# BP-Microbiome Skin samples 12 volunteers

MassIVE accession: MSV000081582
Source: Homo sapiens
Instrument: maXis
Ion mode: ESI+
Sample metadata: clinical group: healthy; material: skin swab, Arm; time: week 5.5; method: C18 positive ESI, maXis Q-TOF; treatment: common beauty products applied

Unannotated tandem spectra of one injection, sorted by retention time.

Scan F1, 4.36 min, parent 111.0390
```text
75.946 <61.7>
79.019 <47.7>
88.021 <100.0>
97.015 <67.3>
97.030 <64.5>
99.013 <67.3>
```

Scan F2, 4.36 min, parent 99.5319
```text
81.523 <50.0>
83.048 <100.0>
99.533 <57.6>
```

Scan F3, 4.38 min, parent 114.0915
```text
104.967 <19.5>
114.092 <100.0>
```

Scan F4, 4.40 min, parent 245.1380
```text
89.024 <42.3>
143.109 <29.5>
151.108 <26.3>
155.103 <48.7>
164.149 <34.6>
167.106 <27.6>
171.098 <38.5>
189.111 <35.3>
217.132 <30.1>
245.141 <100.0>
```

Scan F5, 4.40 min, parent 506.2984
```text
143.106 <54.9>
177.094 <52.4>
205.165 <54.1>
227.127 <64.7>
237.171 <48.4>
245.137 <100.0>
449.234 <54.9>
471.191 <60.6>
471.325 <49.2>
504.325 <49.2>
```

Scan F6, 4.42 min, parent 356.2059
```text
140.067 <100.0>
161.099 <41.4>
205.165 <40.8>
263.209 <48.4>
280.282 <38.2>
283.162 <35.7>
305.174 <33.8>
316.883 <35.7>
336.178 <37.6>
339.225 <48.4>
```

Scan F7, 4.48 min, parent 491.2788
```text
140.064 <11.4>
167.109 <9.7>
245.138 <14.6>
283.148 <10.2>
315.095 <11.6>
319.130 <10.8>
383.132 <9.9>
471.287 <10.2>
489.599 <9.6>
491.282 <100.0>
```

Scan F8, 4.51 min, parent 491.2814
```text
109.065 <12.6>
124.084 <11.9>
147.045 <12.5>
157.825 <13.4>
232.146 <13.0>
333.185 <11.1>
346.661 <12.8>
451.102 <11.5>
471.253 <11.5>
491.283 <100.0>
```

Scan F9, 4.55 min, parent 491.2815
```text
189.111 <21.2>
199.122 <20.1>
223.119 <20.1>
227.127 <38.2>
241.137 <21.8>
271.139 <26.6>
288.931 <23.9>
346.820 <20.8>
489.220 <21.5>
491.283 <100.0>
```

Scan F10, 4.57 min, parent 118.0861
```text
107.522 <22.5>
118.087 <100.0>
```

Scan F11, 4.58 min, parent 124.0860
```text
91.023 <54.2>
91.059 <47.9>
107.069 <9.0>
124.088 <100.0>
```

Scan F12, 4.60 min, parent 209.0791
```text
87.047 <54.2>
99.076 <42.2>
127.076 <49.5>
149.065 <46.8>
151.972 <30.3>
162.008 <46.8>
175.094 <100.0>
191.108 <54.2>
191.115 <44.9>
191.123 <63.3>
```

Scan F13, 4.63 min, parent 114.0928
```text
96.081 <21.6>
114.091 <100.0>
```

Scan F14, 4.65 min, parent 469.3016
```text
105.073 <49.0>
155.142 <64.5>
201.080 <45.0>
224.124 <47.0>
229.181 <91.3>
243.132 <41.6>
281.142 <45.6>
303.215 <100.0>
403.147 <45.0>
462.690 <45.6>
```

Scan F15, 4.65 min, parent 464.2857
```text
189.111 <49.1>
228.134 <59.3>
241.136 <50.0>
245.140 <64.8>
259.155 <65.7>
303.208 <68.5>
381.150 <50.0>
381.189 <54.6>
409.160 <50.0>
429.246 <100.0>
```

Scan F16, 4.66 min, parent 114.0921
```text
85.650 <25.2>
114.091 <100.0>
```

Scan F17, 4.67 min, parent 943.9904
```text
133.084 <17.0>
161.016 <17.0>
195.095 <19.1>
209.083 <19.4>
255.140 <22.8>
550.354 <21.3>
873.485 <16.4>
900.840 <21.0>
934.454 <20.4>
943.990 <100.0>
```

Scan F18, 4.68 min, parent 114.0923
```text
96.964 <23.2>
97.062 <28.5>
111.533 <24.1>
114.093 <100.0>
```

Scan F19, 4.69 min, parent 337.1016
```text
121.099 <52.6>
148.069 <40.5>
172.108 <46.6>
181.081 <56.1>
194.984 <40.5>
196.129 <45.7>
283.088 <42.2>
294.080 <54.3>
313.907 <50.9>
337.099 <100.0>
```

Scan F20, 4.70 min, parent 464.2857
```text
149.026 <33.5>
193.087 <36.4>
221.146 <42.2>
233.199 <35.3>
241.140 <62.5>
341.101 <48.6>
418.127 <41.6>
429.244 <100.0>
439.720 <38.2>
445.265 <33.0>
```

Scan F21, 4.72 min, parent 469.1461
```text
77.883 <13.0>
89.059 <15.7>
125.096 <14.4>
127.111 <14.2>
247.194 <13.0>
264.166 <13.0>
298.161 <13.3>
303.211 <21.0>
448.156 <13.0>
469.147 <100.0>
```

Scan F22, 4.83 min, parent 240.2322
```text
159.805 <10.2>
175.110 <6.2>
183.176 <11.5>
185.181 <9.3>
198.103 <5.7>
213.204 <10.3>
240.232 <100.0>
```

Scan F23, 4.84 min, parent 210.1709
```text
100.101 <100.0>
101.094 <20.8>
105.036 <24.6>
113.028 <42.8>
138.128 <38.5>
141.090 <31.0>
148.972 <28.3>
149.058 <55.6>
165.154 <23.5>
193.164 <28.9>
```

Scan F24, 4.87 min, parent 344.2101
```text
102.080 <70.8>
118.926 <65.2>
163.079 <66.3>
174.148 <60.7>
240.235 <100.0>
265.117 <70.8>
302.021 <69.7>
336.178 <71.9>
342.271 <74.2>
344.211 <64.1>
```

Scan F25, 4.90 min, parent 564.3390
```text
80.060 <47.9>
133.086 <68.6>
147.098 <59.3>
177.114 <100.0>
199.127 <83.6>
252.173 <53.6>
313.695 <65.7>
345.970 <60.7>
479.974 <56.4>
538.761 <57.9>
```

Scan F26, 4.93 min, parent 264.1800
```text
89.025 <69.4>
99.084 <75.0>
116.118 <80.5>
145.084 <54.2>
161.144 <68.0>
167.101 <75.0>
193.090 <100.0>
208.077 <45.8>
220.162 <54.2>
```

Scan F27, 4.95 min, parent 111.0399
```text
87.006 <98.2>
88.026 <83.8>
96.015 <35.1>
97.028 <100.0>
99.013 <27.0>
```

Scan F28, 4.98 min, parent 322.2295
```text
95.082 <15.5>
131.070 <38.4>
155.145 <28.7>
156.148 <18.7>
164.082 <18.0>
181.054 <15.2>
221.075 <15.5>
229.180 <53.4>
303.215 <100.0>
304.214 <27.4>
```

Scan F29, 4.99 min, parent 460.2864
```text
140.068 <100.0>
177.888 <49.6>
247.097 <57.1>
271.168 <45.4>
284.216 <45.4>
295.202 <45.4>
343.199 <47.9>
343.231 <48.7>
418.253 <45.4>
442.245 <53.8>
```

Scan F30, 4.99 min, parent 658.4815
```text
200.128 <32.8>
209.105 <31.2>
213.088 <25.3>
243.150 <30.8>
335.260 <26.9>
338.263 <25.7>
343.208 <100.0>
367.253 <25.7>
453.182 <26.1>
581.151 <26.9>
```

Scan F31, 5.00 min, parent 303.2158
```text
155.143 <100.0>
156.142 <46.8>
178.894 <47.6>
229.180 <43.7>
241.232 <46.8>
249.192 <37.3>
256.172 <42.8>
269.211 <34.9>
285.263 <40.5>
301.292 <60.3>
```

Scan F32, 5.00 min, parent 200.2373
```text
84.958 <22.7>
127.116 <14.1>
138.904 <26.4>
145.130 <22.3>
156.139 <16.8>
158.969 <17.7>
165.090 <21.8>
173.118 <22.7>
198.102 <18.6>
200.234 <100.0>
```

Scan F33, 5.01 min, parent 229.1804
```text
97.991 <65.3>
106.036 <64.0>
149.056 <100.0>
195.095 <70.7>
199.984 <61.3>
211.093 <73.3>
211.162 <61.3>
212.102 <72.0>
213.180 <68.0>
217.020 <72.0>
```

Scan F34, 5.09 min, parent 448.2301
```text
111.048 <19.5>
129.054 <15.4>
133.064 <75.0>
140.071 <16.2>
147.071 <15.4>
221.172 <17.0>
222.104 <17.9>
297.136 <100.0>
297.183 <19.2>
298.135 <61.0>
```

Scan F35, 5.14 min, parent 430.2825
```text
111.119 <55.7>
125.100 <67.0>
135.082 <63.9>
184.076 <58.8>
240.100 <62.9>
371.250 <66.0>
372.264 <77.3>
395.313 <57.7>
415.221 <54.6>
430.285 <100.0>
```

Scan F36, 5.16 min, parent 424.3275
```text
121.097 <39.6>
136.088 <49.3>
140.066 <37.5>
157.124 <100.0>
189.090 <47.2>
223.089 <38.2>
305.131 <50.7>
312.084 <39.6>
407.298 <37.5>
408.310 <49.3>
```

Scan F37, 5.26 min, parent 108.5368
```text
87.002 <31.7>
98.511 <100.0>
99.516 <55.4>
```

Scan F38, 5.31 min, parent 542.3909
```text
101.059 <100.0>
103.061 <23.8>
143.104 <38.8>
175.036 <23.1>
192.030 <23.1>
200.142 <24.6>
217.149 <27.8>
244.165 <23.5>
353.225 <23.5>
542.386 <39.1>
```

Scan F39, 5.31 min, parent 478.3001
```text
109.069 <31.6>
161.096 <31.0>
172.100 <32.7>
227.128 <91.8>
245.135 <100.0>
273.172 <35.1>
273.215 <32.2>
381.185 <40.4>
387.185 <39.8>
443.274 <34.5>
```

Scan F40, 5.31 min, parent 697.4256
```text
156.075 <24.7>
191.065 <22.7>
247.219 <20.6>
368.950 <22.0>
381.266 <31.6>
517.341 <20.3>
565.263 <22.0>
676.502 <22.3>
695.438 <21.3>
697.428 <100.0>
```

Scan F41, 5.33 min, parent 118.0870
```text
88.372 <29.5>
118.088 <100.0>
```

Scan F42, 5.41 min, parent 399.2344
```text
149.094 <27.4>
189.124 <24.2>
191.062 <33.3>
216.113 <31.1>
217.861 <22.4>
224.100 <24.2>
359.100 <23.7>
374.188 <26.9>
397.129 <26.0>
399.237 <100.0>
```

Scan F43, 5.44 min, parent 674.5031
```text
117.090 <52.1>
175.130 <52.1>
189.078 <28.2>
337.170 <33.0>
337.248 <30.6>
342.815 <29.2>
381.301 <26.3>
453.922 <29.7>
657.478 <42.1>
674.505 <100.0>
```

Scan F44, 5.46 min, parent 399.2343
```text
80.949 <9.5>
138.088 <9.3>
140.071 <11.2>
177.159 <11.2>
237.146 <8.9>
282.907 <9.1>
311.186 <9.5>
355.189 <11.4>
363.256 <9.5>
399.236 <100.0>
```

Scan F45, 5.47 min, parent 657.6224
```text
175.133 <29.2>
268.265 <100.0>
269.269 <37.8>
297.245 <29.2>
329.314 <54.1>
330.318 <39.2>
362.729 <30.6>
434.251 <26.8>
454.325 <25.8>
598.410 <27.3>
```

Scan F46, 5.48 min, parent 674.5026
```text
93.067 <23.4>
107.085 <22.3>
117.091 <62.5>
167.134 <25.8>
175.136 <26.1>
349.265 <24.7>
411.314 <21.7>
547.358 <22.3>
657.474 <28.2>
674.505 <100.0>
```

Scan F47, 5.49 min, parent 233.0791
```text
99.956 <4.0>
139.075 <37.1>
181.175 <45.0>
233.077 <100.0>
```

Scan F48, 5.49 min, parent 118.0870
```text
118.030 <16.1>
118.088 <100.0>
118.175 <5.8>
118.242 <16.1>
```

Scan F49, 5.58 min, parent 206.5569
```text
105.033 <100.0>
135.079 <20.8>
137.992 <13.5>
160.988 <12.7>
179.000 <17.0>
195.049 <48.3>
196.057 <23.9>
197.011 <15.8>
```

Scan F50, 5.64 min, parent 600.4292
```text
101.058 <100.0>
102.063 <48.7>
155.110 <51.3>
191.056 <40.7>
280.162 <41.3>
295.154 <37.3>
300.290 <42.0>
322.263 <48.7>
373.235 <39.3>
583.386 <54.0>
```

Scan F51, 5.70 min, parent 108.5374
```text
98.020 <54.1>
98.510 <100.0>
98.550 <6.5>
99.131 <14.5>
108.536 <50.0>
```

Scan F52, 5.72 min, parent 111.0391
```text
79.013 <89.2>
87.004 <100.0>
97.031 <98.4>
99.024 <55.4>
```

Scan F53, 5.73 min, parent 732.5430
```text
145.051 <26.8>
159.142 <24.1>
175.137 <24.5>
479.791 <24.9>
516.288 <23.0>
642.791 <28.7>
648.985 <26.4>
653.302 <22.6>
730.474 <26.8>
732.542 <100.0>
```

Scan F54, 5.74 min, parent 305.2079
```text
113.063 <75.9>
181.086 <43.4>
184.986 <66.3>
241.038 <77.1>
269.208 <56.6>
271.204 <78.3>
287.153 <55.4>
303.194 <38.5>
305.208 <100.0>
```

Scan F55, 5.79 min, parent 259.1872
```text
83.083 <55.3>
95.086 <47.4>
124.117 <38.6>
135.093 <53.5>
147.067 <53.5>
204.181 <100.0>
224.139 <42.1>
225.062 <43.0>
228.081 <44.7>
240.269 <43.0>
```

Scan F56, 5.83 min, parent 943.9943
```text
146.101 <31.9>
288.931 <26.1>
309.190 <25.5>
357.151 <26.1>
479.307 <28.7>
480.880 <28.7>
596.350 <26.1>
721.341 <35.6>
816.150 <25.5>
943.995 <100.0>
```

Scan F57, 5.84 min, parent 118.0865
```text
84.197 <19.6>
118.087 <100.0>
```

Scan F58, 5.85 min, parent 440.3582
```text
115.113 <79.5>
149.096 <46.0>
173.152 <100.0>
176.137 <56.2>
231.202 <50.3>
232.196 <46.0>
283.121 <56.9>
322.906 <46.7>
423.324 <85.4>
440.358 <45.3>
```

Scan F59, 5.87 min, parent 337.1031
```text
107.083 <34.7>
155.033 <47.3>
233.940 <29.3>
235.124 <28.7>
267.157 <29.3>
274.873 <32.0>
277.000 <28.7>
292.099 <39.3>
321.279 <28.7>
337.103 <100.0>
```

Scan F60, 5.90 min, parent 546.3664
```text
102.066 <80.2>
121.099 <68.1>
129.058 <81.3>
141.825 <63.7>
163.111 <63.7>
188.161 <73.6>
387.248 <65.9>
397.023 <65.9>
504.200 <78.0>
546.372 <100.0>
```
